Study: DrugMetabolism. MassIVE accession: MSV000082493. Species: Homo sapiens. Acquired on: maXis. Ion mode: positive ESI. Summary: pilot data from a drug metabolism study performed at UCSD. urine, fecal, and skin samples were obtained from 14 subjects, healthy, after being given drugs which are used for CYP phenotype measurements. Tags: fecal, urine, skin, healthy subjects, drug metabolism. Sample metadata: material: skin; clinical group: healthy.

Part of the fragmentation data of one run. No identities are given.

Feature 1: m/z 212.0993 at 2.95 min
Peak m/z, I(rel)
105.030, 28
149.058, 100
150.062, 10

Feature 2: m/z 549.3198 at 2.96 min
Peak m/z, I(rel)
89.055, 3
133.081, 5
188.101, 4
210.115, 3
233.083, 10
234.083, 3
337.105, 100
337.160, 6
338.110, 13
339.109, 4

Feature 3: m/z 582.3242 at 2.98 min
Peak m/z, I(rel)
89.056, 32
124.076, 10
133.084, 47
146.093, 13
155.100, 11
177.112, 38
199.123, 18
221.138, 11
579.321, 9
582.323, 100

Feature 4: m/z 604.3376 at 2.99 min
Peak m/z, I(rel)
89.054, 6
133.084, 14
276.157, 7
281.142, 4
305.131, 7
319.133, 4
365.137, 5
601.322, 7
601.851, 5
604.334, 100

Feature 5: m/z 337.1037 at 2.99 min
Peak m/z, I(rel)
132.046, 1
135.020, 1
165.091, 1
181.087, 2
183.005, 1
194.063, 1
226.084, 1
317.171, 1
335.184, 52
337.107, 100

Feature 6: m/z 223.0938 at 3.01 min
Peak m/z, I(rel)
107.046, 6
111.076, 7
150.087, 6
159.082, 6
165.084, 8
176.105, 12
178.062, 6
184.074, 6
205.116, 6
223.094, 100

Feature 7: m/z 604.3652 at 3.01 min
Peak m/z, I(rel)
89.055, 56
133.084, 100
177.108, 66
221.131, 38
243.148, 21
265.165, 33
335.179, 54
365.136, 52
601.317, 37
601.856, 20

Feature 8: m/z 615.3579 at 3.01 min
Peak m/z, I(rel)
133.084, 100
144.076, 76
166.089, 76
177.111, 62
181.046, 69
188.101, 48
210.117, 46
283.165, 73
307.168, 64
337.117, 49

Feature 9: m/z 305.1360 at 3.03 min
Peak m/z, I(rel)
169.123, 3
209.129, 3
212.953, 3
215.027, 3
218.093, 3
232.085, 3
265.094, 3
267.132, 3
303.128, 6
305.138, 100

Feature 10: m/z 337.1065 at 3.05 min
Peak m/z, I(rel)
95.085, 1
139.069, 1
177.086, 1
222.111, 2
246.143, 1
313.063, 2
319.165, 1
335.091, 1
335.182, 10
337.104, 100

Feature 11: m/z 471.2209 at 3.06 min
Peak m/z, I(rel)
124.078, 22
133.083, 32
144.070, 15
146.090, 18
177.111, 29
233.074, 19
261.109, 23
469.203, 25
469.272, 33
471.218, 100

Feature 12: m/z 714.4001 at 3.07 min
Peak m/z, I(rel)
181.082, 10
209.081, 12
300.882, 10
301.186, 15
337.189, 10
405.192, 16
711.394, 20
711.901, 10
712.440, 10
714.399, 100

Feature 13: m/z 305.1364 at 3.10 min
Peak m/z, I(rel)
122.067, 6
139.048, 6
183.101, 8
185.088, 6
232.089, 5
239.131, 6
249.184, 6
260.105, 7
303.114, 10
305.138, 100

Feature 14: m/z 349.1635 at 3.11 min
Peak m/z, I(rel)
183.102, 8
211.086, 6
223.136, 10
271.076, 8
303.162, 9
307.155, 6
347.111, 7
347.154, 13
347.181, 19
349.163, 100

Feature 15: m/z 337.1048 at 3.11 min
Peak m/z, I(rel)
100.078, 1
159.057, 2
197.118, 2
207.070, 1
209.043, 2
233.086, 1
260.104, 2
289.831, 1
335.183, 9
337.105, 100

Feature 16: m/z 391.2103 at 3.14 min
Peak m/z, I(rel)
221.078, 11
251.126, 9
290.133, 6
333.171, 6
355.179, 6
377.178, 5
389.168, 14
389.198, 10
389.254, 47
391.212, 100

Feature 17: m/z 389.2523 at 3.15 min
Peak m/z, I(rel)
123.042, 4
123.111, 4
167.033, 4
209.096, 4
213.112, 4
250.086, 4
333.167, 4
373.203, 7
387.182, 7
389.252, 100

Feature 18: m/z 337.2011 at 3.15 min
Peak m/z, I(rel)
153.091, 3
169.084, 3
251.080, 3
269.123, 3
274.117, 3
295.155, 3
301.156, 3
335.145, 9
335.183, 42
337.198, 100

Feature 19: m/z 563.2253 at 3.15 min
Peak m/z, I(rel)
89.057, 13
177.112, 15
249.144, 35
250.831, 13
268.165, 14
337.107, 100
338.110, 25
351.179, 21
365.133, 18
561.304, 15

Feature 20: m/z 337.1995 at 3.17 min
Peak m/z, I(rel)
99.043, 2
125.094, 2
131.025, 2
135.102, 2
184.100, 2
235.124, 3
283.143, 3
335.144, 7
335.184, 37
337.200, 100

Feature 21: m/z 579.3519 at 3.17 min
Peak m/z, I(rel)
177.116, 27
267.158, 30
315.122, 30
337.103, 60
351.208, 35
365.188, 27
366.144, 36
521.326, 26
577.309, 65
579.352, 100

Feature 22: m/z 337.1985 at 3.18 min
Peak m/z, I(rel)
167.068, 3
207.103, 3
244.093, 3
245.116, 3
273.171, 3
289.102, 3
335.097, 3
335.143, 5
335.179, 28
337.199, 100

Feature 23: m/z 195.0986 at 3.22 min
Peak m/z, I(rel)
81.067, 11
135.041, 11
135.113, 7
137.058, 7
177.104, 7
177.132, 11
179.102, 7
179.146, 9
180.073, 7
195.098, 100

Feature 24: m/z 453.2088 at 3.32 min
Peak m/z, I(rel)
209.079, 9
251.165, 6
261.113, 6
279.155, 5
335.182, 28
336.185, 7
349.199, 7
393.221, 22
451.268, 86
453.213, 100

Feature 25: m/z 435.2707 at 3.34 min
Peak m/z, I(rel)
213.113, 5
227.128, 11
245.131, 6
383.209, 7
401.229, 8
402.227, 6
417.234, 5
433.215, 22
433.256, 18
435.271, 100

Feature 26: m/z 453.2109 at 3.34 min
Peak m/z, I(rel)
223.093, 5
251.127, 6
335.186, 28
349.199, 6
377.191, 6
393.220, 10
450.244, 6
450.273, 5
451.267, 81
453.209, 100

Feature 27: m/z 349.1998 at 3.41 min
Peak m/z, I(rel)
153.106, 3
173.117, 4
189.114, 3
195.104, 3
247.201, 3
258.107, 7
293.211, 3
333.203, 5
347.151, 16
349.199, 100

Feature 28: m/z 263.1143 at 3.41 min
Peak m/z, I(rel)
261.111, 100
263.116, 27

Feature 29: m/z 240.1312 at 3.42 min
Peak m/z, I(rel)
105.030, 25
117.088, 10
123.041, 2
163.074, 100
164.078, 8

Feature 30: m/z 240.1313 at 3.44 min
Peak m/z, I(rel)
105.030, 26
117.087, 13
163.074, 100
164.078, 10
